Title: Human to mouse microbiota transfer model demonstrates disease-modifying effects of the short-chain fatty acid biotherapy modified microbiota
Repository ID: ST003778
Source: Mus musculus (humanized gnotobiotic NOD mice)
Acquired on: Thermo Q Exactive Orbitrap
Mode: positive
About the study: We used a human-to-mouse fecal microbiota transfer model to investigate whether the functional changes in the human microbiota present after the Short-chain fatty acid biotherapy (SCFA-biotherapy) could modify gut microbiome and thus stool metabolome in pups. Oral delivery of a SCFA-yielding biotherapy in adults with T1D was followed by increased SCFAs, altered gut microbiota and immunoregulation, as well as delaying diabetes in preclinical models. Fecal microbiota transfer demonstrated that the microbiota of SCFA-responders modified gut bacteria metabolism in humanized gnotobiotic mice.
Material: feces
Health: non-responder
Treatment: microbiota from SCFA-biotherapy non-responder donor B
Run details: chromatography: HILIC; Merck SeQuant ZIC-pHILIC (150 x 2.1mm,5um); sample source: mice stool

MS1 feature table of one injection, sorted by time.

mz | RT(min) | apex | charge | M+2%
132.112 | 10.48 | 2.0e6 | - | -
321.107 | 10.48 | 1.6e6 | - | -
260.161 | 10.49 | 3.3e6 | - | -
133.100 | 10.49 | 1.5e6 | - | -
245.150 | 10.49 | 1.1e6 | - | -
467.251 | 10.51 | 2.9e6 | - | -
366.140 | 10.51 | 1.8e6 | - | -
486.304 | 10.51 | 1.7e6 | - | -
394.171 | 10.51 | 1.6e6 | - | -
321.145 | 10.51 | 1.4e6 | - | -
152.071 | 10.51 | 1.2e6 | - | -
204.050 | 10.52 | 5.6e6 | - | -
162.113 | 10.52 | 4.8e6 | - | -
251.103 | 10.52 | 4.7e6 | - | -
410.202 | 10.52 | 2.9e6 | - | -
391.186 | 10.52 | 2.4e6 | - | -
186.059 | 10.52 | 1.4e6 | - | -
236.150 | 10.52 | 1.3e6 | - | -
398.204 | 10.54 | 5.9e6 | - | -
456.208 | 10.54 | 3.1e6 | - | -
142.086 | 10.54 | 1.8e6 | - | -
92.110 | 10.54 | 1.6e6 | - | -
483.246 | 10.54 | 1.6e6 | - | -
367.170 | 10.54 | 1.2e6 | - | -
236.103 | 10.55 | 3.3e6 | - | -
142.050 | 10.55 | 2.8e6 | - | -
370.161 | 10.55 | 2.4e6 | - | -
220.083 | 10.55 | 1.3e6 | - | -
230.084 | 10.55 | 1.1e6 | - | -
440.215 | 10.55 | 1.1e6 | - | -
210.087 | 10.57 | 4.8e6 | - | -
322.140 | 10.57 | 4.2e6 | - | -
341.170 | 10.57 | 3.0e6 | - | -
188.104 | 10.57 | 2.2e6 | - | -
310.128 | 10.57 | 1.8e6 | - | -
271.140 | 10.57 | 1.7e6 | - | -
238.129 | 10.57 | 1.6e6 | - | -
426.155 | 10.57 | 1.4e6 | - | -
450.236 | 10.57 | 1.4e6 | - | -
98.060 | 10.57 | 1.3e6 | - | -
